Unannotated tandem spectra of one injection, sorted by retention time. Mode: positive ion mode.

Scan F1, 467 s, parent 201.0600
strong (>30%): 128.0624 129.0702 153.0694 154.0786 155.0859
medium (5-30%): 77.0368 91.0510 91.0583 105.0352 115.0523 115.0593 127.0542 130.0735 141.0696 142.0733 142.0820 153.0773 156.0891
weak (<5%): 77.0424 105.0300 116.0648 117.0640 131.0912 143.0876 145.0963 152.0598 157.1009 165.0755

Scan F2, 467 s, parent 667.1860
strong (>30%): 215.0892 215.1011 265.1093 453.1106 453.1283
medium (5-30%): 149.0182 149.0285 173.0982 179.0310 207.0632 235.0938 266.1169 403.1046 441.0490 493.1543 607.2872

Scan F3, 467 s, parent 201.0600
strong (>30%): 128.0630 129.0706 153.0704 154.0785 155.0862
medium (5-30%): 91.0552 115.0542 115.0631 127.0540 127.0627 130.0727 141.0708 142.0796 152.0631 156.0887
weak (<5%): 67.0541 77.0386 79.0574 116.0607 117.0695 141.0638 143.0790 143.0880 145.0974 151.0544 156.0976 165.0732 168.0590

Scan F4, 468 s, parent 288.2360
strong (>30%): 123.0563 162.1309 169.1048 176.1360 176.1465 189.0609 203.1718 204.1023 216.1822 223.1498 253.1340 270.2157 270.2337
medium (5-30%): 134.0968 135.1039 148.1198 161.1167 169.0810 173.0869 177.1552 204.0939 216.1936 217.1244 217.1869 231.1948 270.1575 271.0618 273.2589

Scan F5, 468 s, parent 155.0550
strong (>30%): 115.0547 127.0578 128.0632 152.0601 152.0687 153.0712
medium (5-30%): 77.0391 115.0624 129.0616 129.0702 129.0793
weak (<5%): 71.0461 72.9398 77.0448 89.0365 89.0443 91.0546 113.0361 114.0958 116.0612 125.0461 126.0464 126.0517 130.0779 141.0703 141.0824 151.0488 151.0569

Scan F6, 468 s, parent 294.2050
strong (>30%): 85.0301 101.0274 119.0839 131.0566 133.1012 139.1120 159.0463 165.0568 166.1573 175.1119 193.1234
medium (5-30%): 81.0673 83.0862 84.0795 95.0904 121.1035 131.0460 132.0498 137.0573 149.1329 160.1194 194.1495 221.1139 253.0725 253.1643 265.1801 276.1084 276.1804

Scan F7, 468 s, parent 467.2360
strong (>30%): 114.0882 159.0542 221.1329 280.1674 381.1551 382.1685 396.1742 426.2364 427.2243
medium (5-30%): 101.0599 123.0871 172.9959 174.0898 239.0501 243.1889 299.1643 333.6560 335.2388 360.2094 362.1789 382.1566 383.1660 386.0345 387.1541 387.2635 396.1877 449.2006 450.3544

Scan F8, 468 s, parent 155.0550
strong (>30%): 115.0544 127.0565 128.0619 129.0704 153.0709
medium (5-30%): 77.0379 126.0525 128.0699 129.0788 141.0731 151.0535 152.0616
weak (<5%): 61.0073 65.0388 73.9377 77.0434 89.0395 104.9495 114.0416 127.0260 128.1090 130.0726 132.0834 139.0567 151.0632

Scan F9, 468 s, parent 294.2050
strong (>30%): 83.0859 101.0250 119.0846 121.1016 133.1001 135.1207 137.0598 139.1096 147.1188 159.0373 159.0447 165.0559 166.1598 175.1113 175.1201 221.1149
medium (5-30%): 85.0281 95.0854 96.0816 105.0710 111.0437 137.0976 145.1110 149.1347 161.0958 208.1090 249.1374 250.1588

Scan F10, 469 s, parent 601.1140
strong (>30%): 229.0490 453.1157
medium (5-30%): 207.0665 295.1362 329.1308 329.1426 413.1192 413.1364 435.1005 436.1129 454.1181 561.2662
weak (<5%): 147.1131 171.0079 175.1349 208.0757 330.1453 343.2036 351.1278 355.0754 395.0698 414.1243 450.2517 453.1449 454.1357 459.2403 532.2501 561.2456

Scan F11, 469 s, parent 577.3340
strong (>30%): 265.1069 355.0805 378.2297 401.3158 413.1214 413.1346 451.2587 505.3382 539.2465
medium (5-30%): 89.0580 103.0328 145.1011 196.1425 207.0641 318.6741 324.2219 365.0588 392.2959 396.1908 417.2419 435.6613 473.2251 480.2287 495.1557 537.1364 537.2962 538.1141 571.5510

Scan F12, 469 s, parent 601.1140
strong (>30%): 453.1166
medium (5-30%): 149.0311 207.0638 229.0460 229.0565 329.1349 355.0888 395.0683 413.1131 413.1234 413.1392 414.1180 435.1095 454.1182
weak (<5%): 171.0049 189.0480 230.0588 252.9970 265.1128 295.1298 302.1787 396.0815 442.1956 476.3319 561.2349 561.2680 570.8197 576.6384

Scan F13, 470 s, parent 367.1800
strong (>30%): 65.0419 80.0243 93.0720 100.1161 107.0739 119.0876 123.1144 139.0611 143.0843 154.0368 161.0991 163.1107 165.0615 197.8866 202.0780 205.0799 205.1330 219.1146 227.1134 240.1268 286.1663 294.1243 314.2067 325.1490 326.1823 335.2694 337.1752 350.2914

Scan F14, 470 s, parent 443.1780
strong (>30%): 399.2149
medium (5-30%): 109.0975 239.1009 363.2072 400.2178 400.2356
weak (<5%): 87.0467 109.1046 114.0916 127.0889 138.1107 148.0450 179.1104 202.1338 211.1614 261.1143 277.1323 277.2118 281.1262 319.2785 325.2684 353.6989 383.1874 403.1982 403.2180 425.3452 426.2684 435.2147

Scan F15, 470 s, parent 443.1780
strong (>30%): 399.2138
medium (5-30%): 256.2678 310.2235 319.2841 324.2718 341.1815 361.0418 400.2117 402.1921
weak (<5%): 105.0724 149.0244 155.0937 173.1341 186.9917 201.0723 209.0622 229.1809 231.1081 260.1595 264.1298 291.1864 308.1669 317.1800 325.1649 343.3514 390.2512 399.2502 400.2313

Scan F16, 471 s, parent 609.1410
strong (>30%): 179.0327 229.0488 265.1074
medium (5-30%): 87.0473 119.0927 149.0270 166.0871 185.0601 207.0686 215.0891 230.0523 265.1194 291.1829 330.1385 355.0885 363.1128 385.0899 395.0703 413.1476 435.1030 436.1212 471.1599 471.1745 472.1685 551.1120 552.1393

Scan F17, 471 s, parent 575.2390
strong (>30%): 107.0537 125.0980 171.1015 174.1382 210.1541 227.1210 245.1309 246.1248 295.1868 305.1638 328.2166 369.2325 387.2342 415.2349 475.2413 475.2651 495.2047 516.2546 558.3339
medium (5-30%): 133.1081 144.0726 228.1683 237.1069 279.1458 344.1600 426.1912 545.2643 557.3196

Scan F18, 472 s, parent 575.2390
strong (>30%): 112.1125 131.0715 171.1015 217.0888 239.1023 262.1656 266.1185 288.9318 351.2408 352.1316 365.2484 369.2205 369.2358 398.2585 420.2589 457.2280 473.3084 474.2874 511.2265 511.3033 519.2822 521.2469 526.2160 529.2756 532.3094 539.3280 540.3425 556.2926

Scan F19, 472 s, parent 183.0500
strong (>30%): 115.0546 127.0548 128.0630 153.0704 155.0857 165.0693
medium (5-30%): 56.9418 77.0357 129.0696 139.0531 139.0647 140.0635 141.0673 152.0674 154.0746 154.0826 155.0938 156.0926 164.0542 165.0771 168.0561 168.0654 168.0805
weak (<5%): 100.9608 142.0739 166.0705 167.1560 169.0947

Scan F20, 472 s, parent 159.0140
strong (>30%): 77.0399 103.0552 105.0358
medium (5-30%): 77.0352 91.0539 103.0638 104.0568 115.0579 116.0602 127.0529 128.0609 129.0789 131.0542 131.0856 132.0831 140.0523 141.0747
weak (<5%): 117.0515 129.0714 143.0875 144.0583 145.0607

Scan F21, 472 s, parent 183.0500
strong (>30%): 128.0626 153.0729 165.0708
medium (5-30%): 56.9441 77.0401 100.9318 100.9534 115.0508 115.0583 115.0653 127.0503 127.0588 129.0691 139.0600 140.0597 141.0694 152.0635 154.0733 154.0819 155.0854 155.0987 164.0666 166.0706 166.0837 168.0580
weak (<5%): 115.0764 118.9852 124.9007

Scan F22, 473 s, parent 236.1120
strong (>30%): 221.1226
medium (5-30%): 91.0567 95.0843 204.0895 206.0983 222.1215
weak (<5%): 69.0344 81.0662 81.0711 84.0875 107.0943 109.1004 112.0776 119.0821 121.0405 135.1113 159.1207 167.0967 179.0846 194.0985 206.0901 207.1137 208.1126 220.1093 220.1179 221.0894 222.1353 236.1126

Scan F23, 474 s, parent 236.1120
strong (>30%): 221.1202
medium (5-30%): 194.1054 206.0936 206.1701 219.1779 220.1101 222.1232
weak (<5%): 83.0919 95.0858 105.0731 107.0524 111.0451 115.0588 120.0588 121.1013 143.0901 148.0986 149.1343 164.1617 180.0999 193.0959 195.0928 195.1176 205.1557 208.1055 221.0982 222.0958 222.1111

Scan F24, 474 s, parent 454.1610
strong (>30%): 149.0242 230.1188 288.1613 336.0875
medium (5-30%): 130.0302 188.0736 201.2038 207.0663 231.1211 289.1591 337.0858 349.2023 418.2567
weak (<5%): 150.0279 157.1092 166.1200 184.1735 201.1945 247.0947 284.1107 289.1704 337.1035 339.0958 350.1995 350.2229 388.2045 414.2296 418.7556

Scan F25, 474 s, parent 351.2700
strong (>30%): 152.1072
medium (5-30%): 91.0571 100.1133 107.0864 107.0951 124.1124 124.1222 125.0259 165.0965 206.1660 209.0933 209.1096 237.1197 251.2103 252.1908 252.1993 263.1312 291.2110 308.2043
weak (<5%): 125.1196 153.1173 171.0963 195.0546 220.1327 252.2229 263.1601 269.1647 336.2619

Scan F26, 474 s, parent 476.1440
strong (>30%): 149.0238 207.0694 229.0408 229.0522 288.1602 290.1778 403.2202 435.1018
medium (5-30%): 99.0435 135.0836 149.0332 171.0649 173.1425 191.1086 209.0911 230.1177 247.0942 248.1199 251.0727 276.1985 287.1033 310.1538 324.0667 333.2230 395.0966 403.1660 435.1270 440.2668

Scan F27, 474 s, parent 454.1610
strong (>30%): 149.0250 230.1178 336.0893
medium (5-30%): 130.0312 133.0318 188.0694 206.0816 207.0611 207.0714 231.1247 288.1659 337.0919 349.2011
weak (<5%): 133.0233 150.0337 166.1258 188.0822 243.1513 266.2126 288.1511 291.1003 337.1082 392.2968 396.1870 413.1899 414.1916 418.2439 419.1995

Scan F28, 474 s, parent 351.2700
strong (>30%): 100.1119 124.1135 152.1084
medium (5-30%): 100.1202 121.0650 125.1067 147.1127 149.1043 152.0845 170.1184 209.0945 249.1052 249.1170 250.1597 251.2104 252.2009 263.1244 265.1643 269.1712 271.1105 275.1976 277.1516 280.1396 288.2282 292.1995 307.1881 323.2377 333.2203

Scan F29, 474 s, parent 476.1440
strong (>30%): 126.1366 149.0244 150.0289 207.0650 229.0568 257.0831 264.1376 288.1560 296.1847 297.0436 328.1544 384.2757 387.2294 447.2538
medium (5-30%): 83.0568 177.1735 195.0648 208.0817 229.0467 230.1161 233.0502 234.0785 323.1927 361.2220 375.0500 388.1451 390.1085 431.2559

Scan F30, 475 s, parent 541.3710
strong (>30%): 59.0495 117.0922 541.3721
medium (5-30%): 99.0512 115.0737 118.0948 149.0856 167.0685 167.1104 175.1356 210.1497 239.1526 241.1434 274.1805 281.1792 310.2822 345.1118 351.1953 356.1311 385.0852 412.7505 440.3775 459.2281 480.2419 481.2289 505.2280 511.2340 511.2516

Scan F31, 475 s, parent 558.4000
strong (>30%): 117.0912 175.1343
medium (5-30%): 59.0499 99.0837 115.0763 233.1775 234.1759 291.2187 390.1948 397.0883 513.1715
weak (<5%): 59.0538 99.0719 118.0918 129.1038 140.1121 147.0966 176.1364 221.0804 233.1673 250.1354 251.0965 305.1540 314.1745 452.0777 481.1924 516.1308 541.3958

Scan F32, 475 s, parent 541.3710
strong (>30%): 59.0455 59.0512 117.0907 117.0958
medium (5-30%): 130.0645 153.0962 175.1284 175.1413 247.1006 267.2117 273.1419 315.1352 340.1819 342.0658 355.0904 386.0646 429.9988 454.1878 467.2339 493.3219 493.3383 497.1208 501.2794 511.2413 523.3046 532.2824 533.2862 541.3672

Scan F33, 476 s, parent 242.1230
strong (>30%): 200.1069
medium (5-30%): 201.1109 209.1225 212.1083
weak (<5%): 109.1011 137.1318 144.0892 157.0888 167.0775 169.0998 172.0728 172.1160 181.0898 185.1223 186.0871 186.1060 196.1181 198.0940 208.1115 209.1124 213.1133 214.1192 214.1303 224.1439 226.1247 227.0715 227.1296 228.1426

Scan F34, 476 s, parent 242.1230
strong (>30%): 200.1068
medium (5-30%): 201.1116 209.1210 212.1088
weak (<5%): 95.0913 105.0340 144.0797 144.0888 157.0901 170.0951 171.1080 172.0847 172.1144 186.0871 194.1048 195.1015 198.0944 213.1095 213.1184 214.1183 214.1263 224.1454 225.1454 226.1214 227.1301

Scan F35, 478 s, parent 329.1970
strong (>30%): 177.1289 205.1230
medium (5-30%): 119.0853 135.0848 149.0948 149.1371 178.1348 187.1117 206.1254 312.2737
weak (<5%): 107.0919 119.0910 121.1005 121.1070 123.0921 130.0504 135.1183 137.0579 149.1306 150.1420 159.1142 159.1225 191.0900 206.1365 219.1407 233.1262 249.1269 270.2290

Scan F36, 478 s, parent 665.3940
strong (>30%): 265.1129 392.6608 624.1360

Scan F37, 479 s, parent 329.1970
strong (>30%): 177.1279 205.1225
medium (5-30%): 121.1000 130.0512 135.0807 149.1005 149.1362 159.1215 178.1340 187.1137 206.1232 206.1328 219.1371
weak (<5%): 84.0463 84.0507 91.0537 107.0805 107.0919 109.0999 119.0861 148.0634 149.1258 163.1166 237.1500 289.1607 297.2012 312.2640 312.2750

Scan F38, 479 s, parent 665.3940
strong (>30%): 265.1058 265.1149

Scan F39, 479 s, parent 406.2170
strong (>30%): 205.1219 265.1437
medium (5-30%): 177.1282 233.1144 233.1259 237.1494 266.1477 269.1766
weak (<5%): 159.1198 178.1313 206.1226 206.1333 215.1085 219.1387 234.1203 238.1496 247.1322 266.1590 297.1721

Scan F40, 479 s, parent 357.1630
strong (>30%): 177.1282 205.1238
medium (5-30%): 121.1033 149.1011 149.1352 159.1157 178.1325 187.1122 206.1237 265.1376
weak (<5%): 119.0855 135.0741 135.0840 148.0425 149.0919 159.1277 163.1004 163.1107 203.1108 206.1465 219.1419 233.1234 237.1485 237.1587 265.1502 321.2033 340.2895 340.3073

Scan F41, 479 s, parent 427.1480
strong (>30%): 95.0888 115.0739 139.1226 181.1022 199.0972 217.0862 227.1670 231.1058 234.1304 239.1446 241.0767 258.0536 260.1541 289.1841 328.1262 334.1127 345.1445 346.1474 353.1526 353.2065 366.1865 371.1489 385.8871 386.2116 387.2260 409.1955 410.1100 418.2266

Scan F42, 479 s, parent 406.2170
strong (>30%): 205.1226 265.1430
medium (5-30%): 177.1287 206.1334 233.1204 237.1513 266.1496 269.1768 297.1679
weak (<5%): 159.1168 178.1305 187.1087 206.1230 215.1060 219.1384 233.1117 234.1228 238.1478 238.1597 247.1314 305.2114 357.2000

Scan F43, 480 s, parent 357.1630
strong (>30%): 177.1289 205.1221
medium (5-30%): 121.1077 149.1323 159.1178 187.1166 206.1269 237.1471 265.1409
weak (<5%): 69.0762 119.0892 121.1002 131.0851 135.0835 141.0696 152.1131 163.1123 178.1300 209.1557 219.1364 219.1486 233.1167 233.1271 240.1482 255.1105 289.6840 298.1690 340.2990

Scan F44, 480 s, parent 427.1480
strong (>30%): 191.1491 228.1578 278.1599 345.2581 371.1505 387.1793
medium (5-30%): 115.0526 121.0284 123.1211 133.1081 147.1221 173.1414 175.0829 189.1688 197.0162 208.1084 255.0447 273.0552 289.1049 327.1708 328.1217 329.1961 345.1346 345.2205 383.2329 385.9106 386.2047 397.1953

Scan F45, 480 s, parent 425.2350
strong (>30%): 94.0741 133.0917 142.1284 149.0316 166.0109 183.0829 198.1358 226.1174 252.2057 269.1749 331.1851 377.1433 384.1912 385.1977 408.2430 409.2070
medium (5-30%): 89.0664 101.0700 108.9995 181.0618 184.1321 207.0738 215.0862 253.0673 303.0887 328.3065 340.2445 383.1844

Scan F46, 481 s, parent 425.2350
strong (>30%): 101.0666 121.1064 239.1693 257.0712 269.0899 343.1348 366.1890 385.1532 385.1825 397.2052 415.8976
medium (5-30%): 83.0580 90.9824 114.0578 133.1017 171.1250 182.1588 211.1337 240.1966 252.2308 271.0551 280.1684 287.1873 305.2435 379.2616 382.7862 402.8223

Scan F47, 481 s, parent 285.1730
strong (>30%): 65.0403 73.0587 94.0744 95.0868 119.0919 123.1197 145.0694 150.0984 155.0956 155.9829 159.1179 160.1106 167.0946 170.1216 182.1131 183.0833 186.0588 186.0695 200.0603 205.0711 210.1128 216.0908 250.1635 251.1039 256.1990 267.1890 268.1771 270.2203

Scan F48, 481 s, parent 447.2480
strong (>30%): 138.0965 151.1205 177.0932 246.0614 270.1166 275.2124 277.1109 284.0941 323.2420 385.2523 403.2492 407.2083 430.2745

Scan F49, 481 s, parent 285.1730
strong (>30%): 107.0860 123.0654 139.0001 139.0497 156.0917 169.0995 198.1030 199.1380 202.1279 214.1597 224.0648 225.1338 243.2169 255.1687 267.1846 268.1736
medium (5-30%): 143.0647 164.9355 170.0628 172.1106 173.0561 182.9910 183.0891 209.1963 211.0794 242.1085 243.1974 270.1390

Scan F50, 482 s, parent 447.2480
strong (>30%): 114.0918 149.0947 168.0652 178.1277 180.1049 199.0298 293.1317 309.1122 320.2336 323.1107 328.6871 382.0574 402.2584 403.2425 406.1933 407.7643

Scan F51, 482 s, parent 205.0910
strong (>30%): 91.0524 105.0701 107.0857 119.0862 129.0704 131.0836 144.0938
medium (5-30%): 79.0545 79.0602 91.0572 93.0712 95.0880 115.0575 117.0691 117.0766 120.0904 121.0645 121.0995 121.1054 130.0795 131.0955 135.0830 136.0892 145.1024 149.0938 159.1125 163.1104 191.0698

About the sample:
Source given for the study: cover crops
Preparation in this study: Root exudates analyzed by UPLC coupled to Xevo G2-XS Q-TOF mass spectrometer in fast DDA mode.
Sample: material: root exudate
Title: CoverCrop RootExudates LCMS/MS DDA
MassIVE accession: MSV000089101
